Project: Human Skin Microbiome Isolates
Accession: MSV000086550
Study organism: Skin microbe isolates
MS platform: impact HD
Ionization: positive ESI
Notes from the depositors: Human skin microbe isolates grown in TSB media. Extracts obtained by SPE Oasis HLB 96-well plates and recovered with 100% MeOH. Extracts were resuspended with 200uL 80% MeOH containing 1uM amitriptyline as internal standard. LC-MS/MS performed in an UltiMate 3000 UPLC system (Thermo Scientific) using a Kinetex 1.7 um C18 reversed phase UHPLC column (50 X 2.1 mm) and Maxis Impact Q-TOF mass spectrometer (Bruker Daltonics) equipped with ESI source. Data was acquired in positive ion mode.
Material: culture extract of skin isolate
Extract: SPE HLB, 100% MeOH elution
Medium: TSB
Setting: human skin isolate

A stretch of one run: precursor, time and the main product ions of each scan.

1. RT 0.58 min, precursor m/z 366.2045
86.0609 10
105.0376 5
110.0392 100
111.0420 7
116.0396 5
120.0497 4
136.0481 14
138.0369 7
156.0510 13
166.0371 72
178.1106 19
181.0750 9
190.1130 9
203.0830 14
223.1357 24
234.1058 31
235.1010 35
236.1035 4
251.1333 41
253.1124 9
269.1470 4

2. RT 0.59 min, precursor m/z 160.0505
82.9438 5
83.9792 5
92.9855 11
98.9421 6
111.9963 4
115.0234 20
117.0258 18
130.0363 100
131.0413 12
132.0522 29
142.0388 7
143.0450 31
158.0336 6
160.0503 33

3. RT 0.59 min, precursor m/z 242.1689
70.0261 8
84.0452 55
85.0032 15
86.0601 30
96.0467 7
98.9425 15
112.0434 21
113.0026 15
113.0756 71
114.0114 12
120.0503 10
125.0410 34
129.0751 9
130.9735 6
134.9687 5
141.0745 100
152.1161 31
153.0764 12
169.0715 7
169.1440 5
170.0805 21
180.1145 7
181.0744 84
182.0767 6
197.1435 62
225.1406 75
226.1421 6
242.1688 10

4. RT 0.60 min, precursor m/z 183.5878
83.0238 12
86.0611 11
93.0100 13
110.0393 100
111.0415 4

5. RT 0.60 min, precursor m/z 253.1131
82.0158 6
83.0242 8
93.0104 8
98.0255 4
110.0391 100
111.0428 8
125.0416 14
130.9732 14
148.9858 10
166.0346 4
166.9993 5
167.0948 15
178.1111 11
194.1075 5
195.0908 48
196.0930 5
223.1384 4
234.1070 4
251.1344 8

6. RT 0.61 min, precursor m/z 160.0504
92.9857 12
98.9412 7
115.0233 19
117.0263 17
130.0362 100
131.0412 11
132.0511 19
142.0373 6
143.0452 29
158.0352 4
160.0495 35

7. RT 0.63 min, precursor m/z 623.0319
269.9215 6
287.9341 4
289.9294 8
291.9254 5
331.9432 13
351.9515 10
353.9469 6
393.9629 25
395.9601 5
413.9703 15
415.9659 14
455.9822 23
457.9785 6
475.9891 23
477.9855 39
478.9833 5
540.0037 100
541.0060 9
558.0154 34
623.0320 92

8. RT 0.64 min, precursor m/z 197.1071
70.0257 39
72.0421 5
80.9569 4
98.0260 20
98.9424 7
100.0420 8
103.0214 9
110.0258 5
112.9599 6
120.0521 17
120.9771 5
124.0826 49
124.9887 8
132.9289 20
136.9905 6
137.0436 5
141.1102 8
147.0645 5
149.0837 6
150.9430 12
151.0948 4
153.0420 12
154.0473 100
169.1096 23
180.0784 5
197.1053 24

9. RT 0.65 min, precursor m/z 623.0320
269.9214 5
287.9325 5
289.9296 8
290.9138 5
291.9258 4
329.9469 4
331.9436 13
351.9498 9
353.9460 5
373.9568 5
393.9626 23
395.9597 5
413.9699 16
415.9652 14
455.9824 20
457.9786 8
475.9892 24
477.9839 40
478.9860 5
540.0041 100
541.0073 8
558.0145 33
623.0312 94

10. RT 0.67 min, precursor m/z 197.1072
70.0267 48
70.9189 8
72.0418 15
84.0452 9
98.0264 34
100.0417 19
103.0209 12
106.9749 12
116.9549 9
120.0507 23
120.9781 8
124.0818 49
124.9880 11
126.0497 9
132.9294 28
134.9671 8
137.0433 13
141.1082 13
146.9969 8
150.9424 21
151.0962 9
153.0409 19
154.0474 100
155.0509 13
169.1088 24
170.1124 7
180.0778 10
197.1072 49

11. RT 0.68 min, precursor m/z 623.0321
269.9231 5
287.9334 4
289.9289 6
290.9143 4
291.9258 4
329.9464 4
331.9429 13
351.9497 8
353.9470 5
373.9559 4
393.9620 21
395.9577 4
413.9702 14
415.9649 14
455.9825 19
457.9787 6
475.9894 23
477.9849 34
540.0038 100
541.0069 10
558.0150 31
623.0314 87

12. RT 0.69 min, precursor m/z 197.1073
70.0267 27
72.0422 14
98.0265 33
98.9395 6
100.0423 18
103.0205 28
111.9522 5
111.9960 8
112.9605 5
114.9156 6
116.9544 6
120.0504 34
124.0821 47
124.9887 11
125.0767 5
130.0561 9
132.9286 29
136.9918 6
137.0414 11
141.1114 15
142.9250 8
150.9418 9
153.0398 16
154.0475 100
155.0492 9
155.9466 6
169.1095 25
197.1075 34

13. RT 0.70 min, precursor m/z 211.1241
70.0263 46
84.0452 9
85.0042 12
86.0603 43
96.9749 9
98.0255 26
110.0413 8
113.0754 23
114.0602 20
116.9819 7
122.9931 34
123.0626 14
125.0428 10
130.9731 20
134.9962 14
135.0621 9
138.1006 64
141.0746 24
148.9864 9
150.9406 8
153.0416 18
154.0475 100
155.0536 10
155.1275 11
171.0887 15
183.1276 22
194.0996 7
211.1239 72

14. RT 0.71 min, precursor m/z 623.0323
287.9328 5
289.9293 6
331.9415 12
351.9505 9
353.9474 4
393.9628 20
413.9695 13
415.9656 14
455.9813 19
457.9786 6
475.9892 21
477.9843 36
540.0039 100
541.0060 10
558.0147 31
623.0318 98

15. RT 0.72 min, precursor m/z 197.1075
70.0264 42
70.9202 8
72.0429 12
90.9119 5
92.9886 6
98.0264 34
100.0404 5
103.0202 23
105.0360 6
116.9536 5
120.0499 26
124.0828 42
124.9900 8
125.0836 5
126.0489 8
130.0578 7
132.9314 13
136.9908 7
141.1107 16
142.9306 5
150.9407 15
153.0377 14
154.0479 100
155.0533 9
169.1085 28
180.0789 5
195.0927 8
197.1069 40

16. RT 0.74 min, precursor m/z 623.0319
125.9621 4
269.9210 4
287.9331 5
289.9296 7
290.9130 4
329.9466 5
331.9428 13
351.9505 9
353.9463 5
373.9561 6
393.9629 23
395.9596 5
413.9705 15
415.9653 13
455.9817 20
457.9782 6
475.9901 24
477.9846 35
540.0037 100
541.0059 9
558.0155 32
623.0316 87

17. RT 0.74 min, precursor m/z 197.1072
70.0261 42
72.0424 18
72.8994 8
84.0432 10
91.0179 6
98.0264 43
98.9407 10
100.0409 18
103.0209 20
105.0360 6
110.0646 9
116.9554 12
120.0505 37
124.0820 52
124.9886 10
125.0421 8
126.0496 7
132.9287 28
136.9902 6
141.1117 10
142.9279 6
150.9417 11
153.0390 24
154.0478 100
168.9537 5
169.1078 32
195.0935 8
197.1077 43

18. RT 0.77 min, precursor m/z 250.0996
82.0204 6
83.0241 6
84.0457 19
86.0628 6
93.0110 8
95.0255 11
98.0637 5
98.9415 10
105.0367 8
110.0393 100
111.0406 14
112.9587 8
120.0503 8
129.0735 5
130.9728 27
148.9852 29
161.0833 6
166.0356 9
167.0010 18
173.0152 7
176.0954 5
178.1108 39
179.1174 5
206.1088 7
209.0075 5
223.1348 9
234.1090 5
250.0958 8

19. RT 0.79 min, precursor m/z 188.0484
91.0196 10
98.9414 5
115.0235 23
116.0300 6
117.0297 10
118.0343 100
119.0377 8
142.0373 18
143.0458 56
144.0526 37
145.0561 4
146.0332 52
155.0350 4
170.0367 9

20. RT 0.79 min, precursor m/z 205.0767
91.0193 9
115.0229 22
117.0271 13
118.0344 100
119.0384 6
130.0361 18
132.0521 27
142.0377 20
143.0456 46
144.0529 39
146.0331 79
147.0364 4
159.0671 12
170.0360 16
188.0484 10

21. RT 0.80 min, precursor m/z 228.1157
85.0040 29
86.0605 10
96.0466 14
113.0028 14
113.0760 52
122.9935 4
134.9943 5
141.0749 100
169.0734 15
211.0872 17

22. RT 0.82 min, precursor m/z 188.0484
91.0190 13
98.9424 5
115.0227 23
116.0251 5
117.0274 7
118.0344 100
119.0380 6
128.0213 4
142.0374 19
143.0457 56
144.0530 36
146.0331 55
147.0366 6
170.0353 14
188.0480 5

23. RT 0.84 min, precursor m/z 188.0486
91.0195 7
98.9417 5
115.0229 17
117.0367 9
118.0344 100
119.0374 7
128.0231 4
142.0369 16
143.0457 44
144.0527 25
146.0331 46
147.0362 5
170.0356 12

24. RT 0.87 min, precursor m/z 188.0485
91.0191 26
115.0233 40
116.0295 12
117.0261 22
118.0347 100
119.0375 5
128.0212 6
142.0372 29
143.0455 70
144.0527 26
146.0326 25
155.0330 5
170.0352 10

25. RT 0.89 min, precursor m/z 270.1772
86.0611 7
98.0264 22
113.0759 6
130.9722 24
138.0995 14
141.0753 11
148.9859 12
166.0999 15
176.9850 5
183.1264 75
184.1306 8
211.1238 100
212.1289 7
270.1771 18

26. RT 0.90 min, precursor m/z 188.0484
91.0187 24
115.0233 45
116.0279 6
117.0265 21
118.0345 100
119.0376 6
128.0200 6
142.0375 22
143.0454 67
144.0525 16
146.0332 21
170.0355 9

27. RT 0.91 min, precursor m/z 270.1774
86.0607 5
98.0268 23
110.0292 4
113.0757 6
130.9723 14
138.1000 12
141.0750 10
148.9859 13
166.0978 16
176.9830 4
183.1265 89
184.1306 7
211.1236 100
212.1261 12
253.1491 5
270.1763 19

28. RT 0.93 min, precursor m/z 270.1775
86.0605 7
98.0263 23
113.0757 9
130.9728 15
138.0998 13
141.0746 11
148.9852 13
166.0984 15
166.9993 4
176.9832 5
183.1266 69
184.1293 6
211.1239 100
212.1263 8
253.1505 6
270.1784 12

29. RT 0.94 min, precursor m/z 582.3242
84.0450 8
129.0371 7
129.0729 100
130.0767 8
195.0560 4
215.1194 52
216.1242 9
240.1170 25
343.2261 8
351.1588 8
368.1832 10
465.2385 8
582.3223 50

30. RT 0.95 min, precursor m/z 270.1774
86.0605 4
98.0265 26
110.0284 4
113.0757 9
130.9728 14
138.0994 18
141.0749 10
148.9854 11
166.0978 14
183.1265 76
184.1291 6
211.1242 100
212.1268 11
253.1481 6
270.1766 15

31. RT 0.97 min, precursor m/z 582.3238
84.0441 8
129.0732 100
130.0750 10
215.1191 43
216.1217 7
240.0800 5
240.1166 18
343.2216 9
351.1533 9
368.1821 6
465.2414 8
582.3228 45

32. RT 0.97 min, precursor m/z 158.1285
74.9726 12
82.9431 15
83.9792 29
92.9858 82
98.9424 20
98.9859 8
101.9923 10
103.0232 4
111.9967 37
112.9614 8
115.0243 12
116.9539 7
117.0273 5
121.0028 8
128.0189 6
130.0359 100
130.9734 15
131.0397 5
132.0513 9
140.1166 6
142.0382 6
143.0453 9
148.9856 11
150.9429 6
158.1286 7

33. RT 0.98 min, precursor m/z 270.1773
86.0614 4
98.0260 29
110.0282 5
113.0766 8
130.9723 17
138.0998 15
141.0747 14
148.9854 10
166.0986 14
166.9981 7
176.9844 4
183.1261 80
184.1290 7
211.1239 100
212.1284 9
253.1486 4
270.1768 11

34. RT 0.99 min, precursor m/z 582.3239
84.0446 9
129.0730 100
130.0770 8
215.1195 47
216.1239 6
226.1347 4
240.0817 5
240.1165 17
343.2245 9
351.1565 9
368.1852 9
465.2404 8
582.3234 52

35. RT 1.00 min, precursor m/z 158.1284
65.9633 4
72.8981 10
74.9707 6
82.9439 23
83.9790 24
92.9853 100
94.9809 5
98.9424 10
98.9877 4
103.0207 5
111.9965 23
112.9592 22
115.0238 14
116.9539 7
117.0274 9
121.0016 5
128.0197 4
130.0355 82
130.9727 16
131.0405 6
132.0515 18
132.9294 4
140.0236 5
142.0382 7
143.0441 11
148.9855 12
150.9431 5

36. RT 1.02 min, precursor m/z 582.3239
84.0444 9
129.0374 4
129.0732 100
130.0745 9
215.1196 54
216.1222 5
240.0805 6
240.1152 13
343.2226 8
351.1580 9
368.1823 9
465.2420 7
582.3218 57

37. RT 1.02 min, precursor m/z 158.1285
65.9670 4
70.0260 5
71.9121 5
72.8993 4
74.9717 8
82.9441 12
83.9789 22
86.9390 4
92.9853 85
98.9428 21
98.9877 5
101.9912 7
103.0213 5
111.9958 14
112.9591 21
115.0228 12
117.0266 6
121.0039 9
129.0267 5
130.0360 100
130.9727 19
131.0405 8
132.0500 7
142.0370 5
143.0454 8
148.9850 12
158.1265 6

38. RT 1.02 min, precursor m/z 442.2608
70.0269 18
86.0609 18
130.9745 4
133.0332 15
147.0499 15
169.1086 7
185.1432 6
188.0476 6
197.1089 6
213.0668 24
213.1061 7
230.0949 100
231.0943 12
244.1128 22
245.1153 5

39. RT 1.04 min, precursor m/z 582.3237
84.0459 5
129.0729 100
130.0756 10
215.1191 36
240.0800 7
240.1161 19
343.2263 6
344.2278 5
351.1547 13
368.1867 6
465.2418 7
582.3221 51

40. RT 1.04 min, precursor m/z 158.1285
72.8991 7
74.9724 8
82.9435 11
83.9786 17
92.9851 50
94.9840 7
98.9426 16
98.9870 5
100.9588 5
103.0211 14
104.9515 5
111.9964 33
112.9586 6
115.0221 9
116.9528 4
117.0265 13
121.0027 8
130.0357 100
130.9731 11
131.0405 6
132.0520 12
143.0451 11
148.9872 6

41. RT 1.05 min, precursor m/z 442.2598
70.0263 19
86.0601 17
130.0206 4
130.9736 4
133.0329 12
147.0504 9
173.1027 10
185.1439 12
188.0492 8
197.1068 5
200.1179 5
211.1242 6
213.0677 18
213.1045 7
227.0809 5
230.0944 100
231.0803 8
244.1124 33

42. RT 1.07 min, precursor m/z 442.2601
70.0264 19
86.0611 12
116.0397 5
130.0243 5
133.0322 10
147.0495 12
166.9995 5
169.0734 4
169.1085 7
173.1014 6
185.0697 5
185.1430 15
188.0511 11
197.1074 7
213.0660 26
213.1430 6
227.0827 12
230.0954 100
231.0802 20
244.1122 36
245.1115 8

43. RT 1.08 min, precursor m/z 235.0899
91.0192 9
98.9437 7
100.9567 5
103.0204 17
105.0388 8
110.0393 11
112.9600 6
114.9157 4
116.9529 6
118.0336 19
119.0406 43
120.0500 100
121.0540 7
130.9725 19
132.9287 5
144.0537 14
146.9950 8
148.9853 16
150.9438 8
157.0641 8
162.0637 8
164.9599 7
172.0883 9
174.9623 5
175.1004 5
177.0120 7
190.0990 17
207.0944 8

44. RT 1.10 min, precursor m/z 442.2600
70.0266 21
86.0606 9
116.0396 5
130.9729 5
133.0313 5
147.0496 13
169.1112 9
173.1052 10
185.1425 12
197.1084 5
213.0659 18
213.1042 4
213.1417 6
230.0952 100
231.0793 14
244.1116 30

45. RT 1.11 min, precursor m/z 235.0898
86.0603 10
91.0201 14
98.9413 15
103.0210 12
105.0383 6
107.0168 7
110.0380 16
112.9582 7
114.0123 15
118.0341 22
119.0428 65
120.0498 100
130.9734 25
132.9285 10
144.0524 9
146.0347 8
146.9442 6
146.9955 6
148.9863 17
150.9428 8
158.9981 7
162.0663 14
164.9583 6
165.0085 9
166.9971 15
172.0891 13
177.0104 8
190.1005 21

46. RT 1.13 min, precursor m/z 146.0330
76.9993 2
91.0196 23
96.9736 2
104.0172 10
112.9973 5
116.0284 3
117.0266 15
118.0345 10
128.0192 17
143.0473 5
144.0515 4
146.0331 100

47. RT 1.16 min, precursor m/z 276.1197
84.0084 8
120.0503 100
121.0542 5
186.0690 13
231.0936 14

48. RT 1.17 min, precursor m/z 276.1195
84.0077 13
120.0506 100
121.0527 9
186.0691 8
231.0943 16

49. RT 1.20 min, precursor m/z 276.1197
84.0081 11
91.0191 6
103.0210 5
120.0505 100
121.0545 6
186.0692 16
231.0942 15
259.0912 4

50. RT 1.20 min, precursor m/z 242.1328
84.0086 100
86.0607 89
87.0649 10
98.9417 13
101.0376 6
110.0396 7
113.0752 13
120.0531 16
129.0345 16
130.0347 8
130.9722 8
136.0450 5
136.9868 7
141.0384 8
141.0749 11
152.0817 11
154.0475 9
164.9626 6
169.1090 23
197.1069 84
198.1110 12
225.1029 11

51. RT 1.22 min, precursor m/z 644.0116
280.0791 7
318.0646 7
332.0795 8
583.3194 8
622.0255 6
644.0127 100
